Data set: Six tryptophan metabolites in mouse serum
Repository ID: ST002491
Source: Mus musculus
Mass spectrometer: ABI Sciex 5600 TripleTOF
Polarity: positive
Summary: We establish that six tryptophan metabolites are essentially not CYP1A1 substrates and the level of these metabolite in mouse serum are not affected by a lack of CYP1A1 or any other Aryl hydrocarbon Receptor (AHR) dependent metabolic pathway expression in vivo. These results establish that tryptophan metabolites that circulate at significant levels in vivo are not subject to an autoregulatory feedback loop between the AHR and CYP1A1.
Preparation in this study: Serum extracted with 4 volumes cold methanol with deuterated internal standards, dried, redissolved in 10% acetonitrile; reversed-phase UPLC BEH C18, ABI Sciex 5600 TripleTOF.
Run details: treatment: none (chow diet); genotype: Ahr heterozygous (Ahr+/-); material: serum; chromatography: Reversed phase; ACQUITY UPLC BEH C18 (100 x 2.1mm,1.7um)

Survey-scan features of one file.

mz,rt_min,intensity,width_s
75.044,0.17,3.3e1,36
179.068,0.22,8.2e1,13
139.113,0.22,4.8e1,16
56.156,0.22,4.0e1,39
287.888,0.26,7.1e1,16
144.065,0.26,3.7e1,16
263.905,0.30,4.8e1,34
453.783,0.35,9.6e1,16
341.843,0.35,5.2e1,34
170.095,0.35,4.5e1,18
161.013,0.39,3.9e1,23
296.859,0.43,8.9e1,23
237.148,0.43,5.3e1,36
355.107,0.48,6.7e1,44
315.841,0.48,6.3e1,23
99.936,0.48,5.1e1,31
253.835,0.52,9.5e1,23
157.087,0.52,8.9e1,18
275.162,0.52,8.5e1,47
177.092,0.52,7.4e1,28
145.133,0.52,6.5e1,23
219.173,0.52,4.7e1,39
295.849,0.56,1.3e2,23
155.975,0.56,8.1e1,26
123.055,0.56,6.1e1,36
171.991,0.56,5.2e1,18
221.154,0.61,1.2e2,18
336.859,0.61,8.2e1,23
355.070,0.61,6.9e1,23
145.050,0.61,6.8e1,39
197.088,0.61,6.5e1,28
163.939,0.61,5.5e1,28
172.977,0.61,4.0e1,23
141.937,0.69,6.4e1,13
297.083,0.69,6.3e1,13
301.142,0.69,5.6e1,31
60.044,0.69,3.9e1,10
386.152,0.74,5.4e1,13
194.118,0.78,1.4e3,10
55.008,0.78,1.7e2,26
